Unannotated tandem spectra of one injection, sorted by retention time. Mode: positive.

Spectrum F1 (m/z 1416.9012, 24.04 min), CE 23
205.849 / 88% | 360.785 / 92% | 503.263 / 86% | 512.283 / 90% | 516.350 / 100%

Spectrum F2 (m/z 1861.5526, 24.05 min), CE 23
182.591 / 100% | 370.998 / 82% | 426.433 / 89% | 471.662 / 82% | 493.220 / 89% | 536.935 / 92% | 799.474 / 95% | 1214.176 / 96% | 1217.768 / 95% | 1687.078 / 96% |
1767.743 / 100%

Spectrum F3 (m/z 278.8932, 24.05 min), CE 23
67.099 / 26% | 80.948 / 30% | 96.025 / 23% | 172.022 / 18% | 203.085 / 100% | 231.744 / 21% | 258.091 / 19%

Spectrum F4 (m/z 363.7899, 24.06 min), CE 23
55.971 / 93% | 128.072 / 98% | 238.009 / 88% | 310.006 / 100% | 354.243 / 93%

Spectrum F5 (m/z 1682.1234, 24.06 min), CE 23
186.265 / 70% | 272.934 / 97% | 328.386 / 82% | 371.003 / 78% | 399.542 / 82% | 553.709 / 73% | 698.913 / 91% | 872.006 / 100%

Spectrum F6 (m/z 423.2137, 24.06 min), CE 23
127.907 / 8% | 149.119 / 9% | 219.258 / 8% | 266.989 / 9% | 277.718 / 9% | 380.727 / 11% | 423.214 / 100%

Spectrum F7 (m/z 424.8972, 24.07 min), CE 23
52.037 / 87% | 247.084 / 100% | 279.113 / 78% | 386.009 / 88%

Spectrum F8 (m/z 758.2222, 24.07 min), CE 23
139.931 / 4% | 149.045 / 12% | 167.056 / 6% | 184.074 / 5% | 221.084 / 10% | 225.043 / 12% | 239.095 / 17% | 277.110 / 4% | 281.051 / 31% | 295.104 / 7% |
299.062 / 100% | 341.019 / 13% | 348.724 / 4% | 355.070 / 45% | 358.040 / 4% | 359.029 / 31% | 415.037 / 39% | 429.088 / 62% | 503.107 / 51% | 628.827 / 5%

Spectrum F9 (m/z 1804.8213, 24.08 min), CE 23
189.909 / 86% | 198.750 / 100% | 239.398 / 90% | 254.112 / 77% | 298.365 / 95% | 335.345 / 78% | 587.160 / 91% | 762.191 / 98% | 1138.918 / 100% | 1178.331 / 90% |
1244.288 / 89% | 1504.556 / 93%

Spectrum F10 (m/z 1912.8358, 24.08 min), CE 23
167.099 / 90% | 170.721 / 94% | 231.372 / 76% | 242.629 / 96% | 559.932 / 100% | 617.315 / 93%

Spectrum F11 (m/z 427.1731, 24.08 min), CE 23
61.046 / 15% | 65.076 / 15% | 140.927 / 16% | 148.943 / 17% | 204.191 / 18% | 282.211 / 15% | 283.990 / 17% | 427.172 / 100%

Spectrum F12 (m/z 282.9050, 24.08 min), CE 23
86.033 / 80% | 91.893 / 100% | 232.218 / 84% | 270.855 / 76%

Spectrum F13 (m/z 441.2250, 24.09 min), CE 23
62.025 / 4% | 80.872 / 5% | 222.895 / 5% | 297.868 / 4% | 362.692 / 4% | 441.224 / 100%

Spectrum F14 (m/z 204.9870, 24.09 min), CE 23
88.978 / 18% | 104.878 / 12% | 201.844 / 14% | 204.987 / 100%

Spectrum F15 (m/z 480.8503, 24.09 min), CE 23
157.033 / 87% | 191.168 / 94% | 201.070 / 96% | 292.253 / 85% | 465.961 / 100%

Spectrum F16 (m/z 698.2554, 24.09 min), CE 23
80.038 / 35% | 116.891 / 38% | 122.912 / 33% | 184.859 / 35% | 225.042 / 35% | 239.096 / 48% | 295.103 / 100% | 369.122 / 36% | 421.428 / 36%

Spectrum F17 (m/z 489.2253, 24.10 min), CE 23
63.988 / 7% | 108.865 / 7% | 207.219 / 7% | 226.157 / 7% | 255.256 / 7% | 489.225 / 100%

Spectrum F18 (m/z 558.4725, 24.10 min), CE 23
67.991 / 86% | 70.960 / 99% | 88.978 / 100% | 91.928 / 92% | 133.009 / 93%

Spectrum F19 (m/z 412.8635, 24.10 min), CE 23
52.941 / 46% | 118.935 / 52% | 180.911 / 43% | 202.066 / 100% | 296.063 / 50%

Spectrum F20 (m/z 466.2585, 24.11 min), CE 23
64.039 / 95% | 78.038 / 100% | 216.841 / 83% | 342.382 / 100%

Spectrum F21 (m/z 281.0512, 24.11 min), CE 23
52.537 / 57% | 56.866 / 62% | 69.031 / 55% | 75.558 / 58% | 90.184 / 53% | 98.265 / 54% | 120.871 / 60% | 134.325 / 63% | 160.434 / 60% | 188.648 / 60% |
281.052 / 100%

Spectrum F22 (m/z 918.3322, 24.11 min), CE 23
167.030 / 72% | 195.789 / 73% | 322.035 / 100% | 373.890 / 79% | 393.326 / 71% | 627.995 / 72%

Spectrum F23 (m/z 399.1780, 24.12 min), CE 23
128.011 / 3% | 153.124 / 3% | 171.010 / 3% | 258.801 / 3% | 371.020 / 3% | 399.178 / 100%

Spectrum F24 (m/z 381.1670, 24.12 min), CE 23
75.066 / 6% | 86.929 / 6% | 92.060 / 6% | 100.043 / 6% | 286.243 / 6% | 309.822 / 7% | 381.167 / 100%

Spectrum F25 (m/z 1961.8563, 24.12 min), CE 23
154.680 / 82% | 162.785 / 83% | 197.565 / 86% | 243.460 / 77% | 281.649 / 77% | 317.674 / 84% | 330.693 / 72% | 342.742 / 84% | 376.179 / 81% | 826.191 / 91% |
1155.353 / 100% | 1247.422 / 89% | 1707.569 / 82% | 1938.129 / 95%

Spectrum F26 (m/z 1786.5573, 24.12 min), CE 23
176.978 / 67% | 179.083 / 67% | 197.205 / 71% | 203.002 / 77% | 217.823 / 61% | 262.543 / 66% | 323.002 / 73% | 357.128 / 72% | 407.842 / 100% | 579.429 / 81% |
660.617 / 80% | 969.223 / 81% | 1237.798 / 74% | 1383.185 / 88% | 1783.426 / 82%

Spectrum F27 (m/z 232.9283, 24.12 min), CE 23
53.003 / 98% | 84.986 / 99% | 196.783 / 85% | 232.929 / 100%

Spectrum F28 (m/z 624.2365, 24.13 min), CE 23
86.059 / 71% | 107.967 / 68% | 176.808 / 79% | 187.079 / 62% | 239.095 / 100% | 520.374 / 70% | 584.759 / 68%

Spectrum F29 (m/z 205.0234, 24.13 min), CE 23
88.978 / 25% | 205.023 / 100%

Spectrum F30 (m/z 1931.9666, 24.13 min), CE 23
174.416 / 83% | 203.735 / 91% | 218.181 / 100% | 249.324 / 76% | 283.228 / 77% | 315.793 / 79% | 369.996 / 77% | 431.885 / 86% | 602.107 / 87% | 757.080 / 89% |
941.906 / 85% | 1247.433 / 94% | 1287.323 / 85% | 1488.361 / 83%

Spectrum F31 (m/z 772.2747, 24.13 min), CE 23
80.948 / 69% | 107.967 / 46% | 151.131 / 48% | 239.096 / 61% | 369.122 / 100% | 404.307 / 52%

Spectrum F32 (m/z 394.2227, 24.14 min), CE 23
60.176 / 77% | 61.294 / 100% | 69.558 / 90% | 74.815 / 79% | 81.380 / 70% | 86.747 / 77% | 86.853 / 89% | 127.337 / 77% | 176.938 / 80% | 360.012 / 82%

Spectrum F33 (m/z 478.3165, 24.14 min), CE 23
64.030 / 58% | 116.065 / 56% | 152.818 / 50% | 202.066 / 100% | 213.233 / 56% | 408.233 / 61% | 440.443 / 56%

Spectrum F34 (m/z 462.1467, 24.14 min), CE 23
75.037 / 76% | 80.083 / 77% | 116.036 / 93% | 226.809 / 78% | 260.751 / 100% | 312.269 / 85%

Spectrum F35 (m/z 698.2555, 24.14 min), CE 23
149.868 / 83% | 198.187 / 92% | 234.174 / 87% | 267.041 / 90% | 288.144 / 89% | 312.001 / 100% | 314.376 / 83% | 323.115 / 98% | 480.657 / 100% | 570.854 / 91%

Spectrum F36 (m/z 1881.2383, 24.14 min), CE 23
171.201 / 82% | 171.328 / 91% | 390.133 / 88% | 546.512 / 100%

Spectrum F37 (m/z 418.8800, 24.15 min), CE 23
60.051 / 78% | 86.010 / 76% | 88.911 / 65% | 99.122 / 67% | 119.063 / 72% | 202.066 / 100% | 350.894 / 84% | 408.021 / 72%

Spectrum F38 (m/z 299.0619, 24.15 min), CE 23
134.866 / 100% | 135.950 / 79% | 186.011 / 98%

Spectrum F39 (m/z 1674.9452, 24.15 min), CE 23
189.245 / 76% | 296.690 / 80% | 345.726 / 77% | 508.433 / 83% | 646.179 / 80% | 666.701 / 99% | 701.435 / 100% | 738.720 / 89% | 738.807 / 85% | 1003.916 / 85%

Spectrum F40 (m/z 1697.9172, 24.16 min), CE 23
150.778 / 83% | 166.297 / 89% | 244.526 / 87% | 323.213 / 86% | 389.214 / 100%

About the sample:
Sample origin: Homo sapiens
Mass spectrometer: Thermo Orbitrap Exploris 240
Run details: material: cultured fibroblast cells; treatment: HCMV infection (TB40/E-GFP); time: 72 hours post infection; strain: HFF-hTERT fibroblasts; sample source: Primary human fibroblast cells (HFF); chromatography: Reversed phase; Phenomenex Kinetex C18 (100 x 2.1mm,2.6um)
Dataset: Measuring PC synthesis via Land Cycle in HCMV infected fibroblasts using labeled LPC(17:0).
